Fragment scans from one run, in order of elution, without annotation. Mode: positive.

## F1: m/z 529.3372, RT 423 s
peaks <- data.frame(Mz = c(71.090, 89.063, 121.069, 133.091, 135.085, 147.080, 149.100, 177.118, 207.058, 221.144, 233.083, 247.212, 251.088, 291.247, 331.187, 363.188, 407.222, 451.242, 452.246, 495.270, 526.327, 526.657, 526.829, 526.989, 527.338, 527.831, 529.336),
  y = c(1, 4, 5, 5, 2, 1, 1, 4, 1, 1, 3, 5, 2, 3, 1, 1, 2, 3, 1, 2, 11, 1, 10, 1, 5, 2, 100))

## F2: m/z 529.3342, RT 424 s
peaks <- data.frame(Mz = c(85.107, 89.062, 102.070, 119.086, 121.069, 124.085, 133.090, 147.085, 149.102, 165.096, 166.090, 177.121, 233.083, 247.212, 251.086, 287.155, 291.239, 363.189, 407.216, 451.246, 486.276, 495.276, 526.326, 526.655, 526.826, 526.993, 527.329, 527.827, 529.333),
  y = c(1, 3, 2, 1, 8, 2, 5, 2, 1, 2, 1, 2, 2, 4, 2, 1, 2, 1, 3, 1, 1, 2, 9, 4, 9, 5, 6, 1, 100))

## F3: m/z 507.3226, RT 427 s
peaks <- data.frame(Mz = c(89.065, 102.073, 105.038, 121.071, 124.084, 133.091, 142.064, 149.065, 165.097, 177.116, 243.128, 247.216, 291.238, 381.203, 421.235, 451.239, 495.268, 504.313, 504.818, 505.326),
  y = c(37, 28, 21, 29, 36, 97, 32, 29, 21, 32, 33, 52, 28, 59, 34, 26, 22, 86, 100, 86))

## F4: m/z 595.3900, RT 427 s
peaks <- data.frame(Mz = c(89.062, 121.069, 133.091, 144.080, 147.087, 149.058, 149.101, 163.080, 166.098, 177.118, 247.213, 291.238, 363.188, 365.140, 451.241, 452.248, 495.264, 571.024, 592.370, 592.865, 593.321, 593.369, 593.875, 595.395),
  y = c(1, 1, 2, 2, 1, 1, 1, 1, 1, 2, 1, 1, 1, 1, 1, 1, 1, 1, 3, 2, 1, 2, 1, 100))

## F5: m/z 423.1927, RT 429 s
peaks <- data.frame(Mz = c(105.039, 162.984, 197.021, 301.149, 302.156, 353.206, 354.217, 371.221, 419.199, 420.295, 421.297, 423.192),
  y = c(2, 2, 2, 36, 5, 5, 2, 7, 2, 27, 9, 100))

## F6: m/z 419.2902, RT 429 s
peaks <- data.frame(Mz = c(105.038, 142.065, 155.076, 163.081, 215.028, 293.143, 301.149, 353.214, 371.220, 416.758, 417.269, 419.289),
  y = c(2, 2, 1, 5, 1, 2, 5, 2, 5, 1, 1, 100))

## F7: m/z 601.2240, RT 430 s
peaks <- data.frame(Mz = c(89.065, 105.038, 121.068, 133.089, 149.064, 163.080, 166.098, 177.119, 233.085, 234.089, 261.116, 261.228, 262.120, 365.147, 366.152, 381.107, 382.109, 383.112, 407.070, 407.215, 479.184, 480.184, 598.407, 599.383, 601.222),
  y = c(1, 1, 1, 1, 1, 1, 1, 1, 18, 3, 2, 1, 1, 4, 1, 25, 5, 1, 1, 1, 5, 1, 1, 1, 100))

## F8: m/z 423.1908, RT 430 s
peaks <- data.frame(Mz = c(133.087, 153.001, 301.150, 302.156, 353.210, 371.227, 372.220, 420.291, 421.298, 423.193),
  y = c(3, 3, 44, 5, 9, 14, 3, 42, 12, 100))

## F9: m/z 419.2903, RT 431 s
peaks <- data.frame(Mz = c(105.036, 163.079, 169.020, 180.997, 215.032, 293.144, 301.151, 353.208, 371.217, 417.271, 419.289),
  y = c(3, 5, 2, 2, 1, 3, 3, 2, 4, 1, 100))

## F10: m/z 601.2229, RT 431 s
peaks <- data.frame(Mz = c(105.038, 133.091, 149.064, 163.081, 233.085, 234.090, 261.118, 261.229, 365.148, 381.107, 382.109, 383.115, 407.071, 407.219, 409.137, 410.142, 421.138, 479.182, 480.186, 481.183, 599.380, 601.223),
  y = c(1, 1, 1, 1, 14, 2, 2, 1, 2, 17, 3, 1, 1, 1, 1, 1, 1, 12, 3, 1, 1, 100))

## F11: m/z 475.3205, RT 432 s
peaks <- data.frame(Mz = c(133.092, 289.173, 472.311, 472.815, 473.360, 475.321),
  y = c(4, 3, 18, 10, 100, 88))

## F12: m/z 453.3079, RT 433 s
peaks <- data.frame(Mz = c(89.063, 133.091, 251.065, 450.300, 450.800, 451.281, 453.307),
  y = c(5, 9, 4, 32, 18, 8, 100))

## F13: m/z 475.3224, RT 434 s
peaks <- data.frame(Mz = c(105.042, 144.082, 177.115, 472.311, 472.816, 473.362, 475.321),
  y = c(3, 4, 4, 17, 11, 100, 82))

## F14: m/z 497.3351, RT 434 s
peaks <- data.frame(Mz = c(89.062, 133.091, 233.081, 494.327, 494.831, 495.333, 497.335),
  y = c(3, 5, 3, 12, 7, 7, 100))

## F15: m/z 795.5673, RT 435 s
peaks <- data.frame(Mz = c(133.089, 177.113, 793.499, 793.547, 793.986, 795.567),
  y = c(1, 1, 1, 1, 1, 100))

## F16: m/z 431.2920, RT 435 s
peaks <- data.frame(Mz = c(177.118, 197.017, 207.063, 215.030, 251.091, 274.195, 277.102, 311.302, 428.283, 428.784, 429.288, 429.331, 431.292),
  y = c(4, 4, 5, 4, 6, 4, 6, 6, 26, 9, 13, 100, 31))

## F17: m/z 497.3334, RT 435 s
peaks <- data.frame(Mz = c(89.062, 121.065, 133.091, 144.083, 177.116, 261.115, 289.164, 494.323, 494.829, 495.295, 495.327, 497.335),
  y = c(6, 3, 3, 4, 4, 3, 3, 14, 8, 4, 6, 100))

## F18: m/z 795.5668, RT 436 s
peaks <- data.frame(Mz = c(133.089, 337.118, 793.512, 794.001, 795.566),
  y = c(1, 1, 1, 1, 100))

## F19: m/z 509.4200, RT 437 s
peaks <- data.frame(Mz = c(89.062, 111.045, 133.090, 177.117, 327.207, 333.205, 507.343),
  y = c(9, 3, 14, 8, 3, 3, 100))

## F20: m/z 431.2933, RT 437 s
peaks <- data.frame(Mz = c(89.062, 105.036, 149.066, 149.098, 157.105, 161.077, 215.030, 251.088, 406.767, 407.081, 428.287, 428.786, 429.330, 431.290),
  y = c(8, 16, 11, 9, 8, 8, 14, 9, 10, 14, 52, 41, 100, 69))

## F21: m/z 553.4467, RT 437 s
peaks <- data.frame(Mz = c(85.104, 89.062, 127.151, 133.090, 134.092, 177.111, 239.157, 333.197, 371.238, 551.370, 551.847),
  y = c(8, 31, 6, 51, 6, 13, 5, 4, 5, 100, 5))

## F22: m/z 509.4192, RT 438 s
peaks <- data.frame(Mz = c(71.088, 89.064, 109.104, 133.090, 149.062, 177.118, 483.302, 483.810, 507.342),
  y = c(7, 24, 4, 31, 4, 11, 5, 4, 100))

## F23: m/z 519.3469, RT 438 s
peaks <- data.frame(Mz = c(133.090, 516.340, 516.843, 517.386, 519.347),
  y = c(2, 5, 4, 100, 45))

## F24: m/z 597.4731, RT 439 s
peaks <- data.frame(Mz = c(85.103, 87.047, 89.064, 113.135, 133.090, 149.064, 163.079, 166.097, 177.114, 221.145, 233.086, 263.004, 381.108, 382.102, 407.068, 479.186, 563.380, 571.373, 595.397, 595.718, 595.870, 597.470),
  y = c(7, 9, 22, 7, 85, 16, 28, 8, 14, 7, 47, 8, 72, 7, 18, 23, 6, 6, 100, 6, 17, 8))

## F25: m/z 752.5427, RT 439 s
peaks <- data.frame(Mz = c(749.476, 752.542),
  y = c(1, 100))

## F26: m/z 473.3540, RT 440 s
peaks <- data.frame(Mz = c(89.065, 133.090, 144.080, 149.061, 177.121, 251.086, 261.117, 262.130, 318.209, 471.350, 473.359),
  y = c(1, 1, 1, 1, 2, 1, 1, 1, 1, 1, 100))

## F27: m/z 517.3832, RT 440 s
peaks <- data.frame(Mz = c(89.061, 133.087, 134.097, 177.119, 251.088, 514.324, 514.825, 515.341, 517.385),
  y = c(1, 2, 1, 2, 1, 2, 3, 3, 100))

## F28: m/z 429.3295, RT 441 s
peaks <- data.frame(Mz = c(89.063, 105.043, 149.066, 161.069, 163.077, 197.017, 251.084, 277.102, 365.162, 406.778, 429.331),
  y = c(1, 1, 1, 1, 1, 1, 2, 2, 1, 1, 100))

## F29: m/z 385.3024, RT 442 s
peaks <- data.frame(Mz = c(189.055, 207.056, 233.075, 251.085, 277.105, 321.134, 362.241, 385.303),
  y = c(2, 3, 3, 3, 4, 2, 4, 100))

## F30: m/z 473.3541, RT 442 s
peaks <- data.frame(Mz = c(133.091, 471.324, 473.358),
  y = c(3, 2, 100))

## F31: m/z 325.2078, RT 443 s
peaks <- data.frame(Mz = c(197.017, 215.029, 269.144, 325.207),
  y = c(4, 4, 11, 100))

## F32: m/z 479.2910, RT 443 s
peaks <- data.frame(Mz = c(89.062, 109.007, 133.091, 137.003, 147.023, 177.117, 191.016, 193.067, 201.000, 219.011, 220.016, 237.021, 275.075, 283.185, 293.087, 349.151, 359.194, 476.328, 477.329),
  y = c(4, 2, 5, 47, 4, 2, 17, 4, 7, 100, 11, 10, 6, 2, 11, 8, 3, 3, 6))

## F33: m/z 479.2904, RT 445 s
peaks <- data.frame(Mz = c(85.104, 89.063, 133.088, 137.003, 147.024, 149.065, 155.015, 173.006, 175.018, 177.120, 191.014, 193.066, 200.999, 219.011, 220.013, 221.012, 237.023, 275.076, 283.182, 293.085, 349.151, 359.193, 423.227, 465.387, 476.319, 476.822, 477.333),
  y = c(3, 7, 6, 45, 5, 2, 4, 2, 3, 3, 17, 4, 13, 100, 9, 3, 12, 8, 5, 9, 7, 5, 3, 2, 7, 2, 10))

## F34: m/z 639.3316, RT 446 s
peaks <- data.frame(Mz = c(89.063, 133.090, 177.117, 325.207, 326.211, 327.210, 337.114, 338.116, 636.434, 637.429),
  y = c(2, 6, 3, 100, 19, 2, 69, 14, 4, 2))

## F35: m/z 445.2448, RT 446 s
peaks <- data.frame(Mz = c(179.073, 259.041, 287.109, 315.106, 333.116, 343.174, 389.180, 390.184, 443.347, 445.245),
  y = c(8, 7, 2, 8, 6, 2, 12, 2, 100, 29))

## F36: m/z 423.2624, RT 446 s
peaks <- data.frame(Mz = c(134.988, 152.999, 162.984, 180.995, 181.997, 199.006, 237.059),
  y = c(9, 40, 30, 100, 4, 17, 5))

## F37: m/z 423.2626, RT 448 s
peaks <- data.frame(Mz = c(134.988, 152.999, 162.983, 180.995, 181.998, 199.006, 237.059),
  y = c(11, 50, 35, 100, 5, 16, 4))

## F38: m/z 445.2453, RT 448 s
peaks <- data.frame(Mz = c(177.035, 179.073, 259.041, 287.111, 315.105, 333.116, 343.174, 371.170, 389.181, 390.185, 443.347, 445.245),
  y = c(3, 11, 10, 3, 13, 8, 3, 3, 17, 3, 100, 39))

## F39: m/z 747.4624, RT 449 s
peaks <- data.frame(Mz = c(133.089, 315.106, 389.180, 445.245, 446.249, 447.249),
  y = c(3, 2, 8, 100, 22, 4))

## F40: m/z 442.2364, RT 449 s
peaks <- data.frame(Mz = c(152.998, 159.021, 162.982, 177.034, 179.073, 180.077, 180.995, 195.042, 197.083, 199.005, 217.981, 230.159, 231.045, 233.064, 233.098, 246.012, 259.041, 260.044, 277.053, 287.111, 289.127, 315.105, 316.108, 333.116, 334.123, 343.173, 345.188, 371.169, 389.181, 390.185),
  y = c(5, 6, 5, 14, 62, 3, 17, 2, 7, 5, 3, 3, 6, 4, 4, 4, 54, 3, 7, 13, 5, 80, 5, 47, 2, 19, 8, 18, 100, 11))

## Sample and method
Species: Homo sapiens
Instrument: maXis
Preparation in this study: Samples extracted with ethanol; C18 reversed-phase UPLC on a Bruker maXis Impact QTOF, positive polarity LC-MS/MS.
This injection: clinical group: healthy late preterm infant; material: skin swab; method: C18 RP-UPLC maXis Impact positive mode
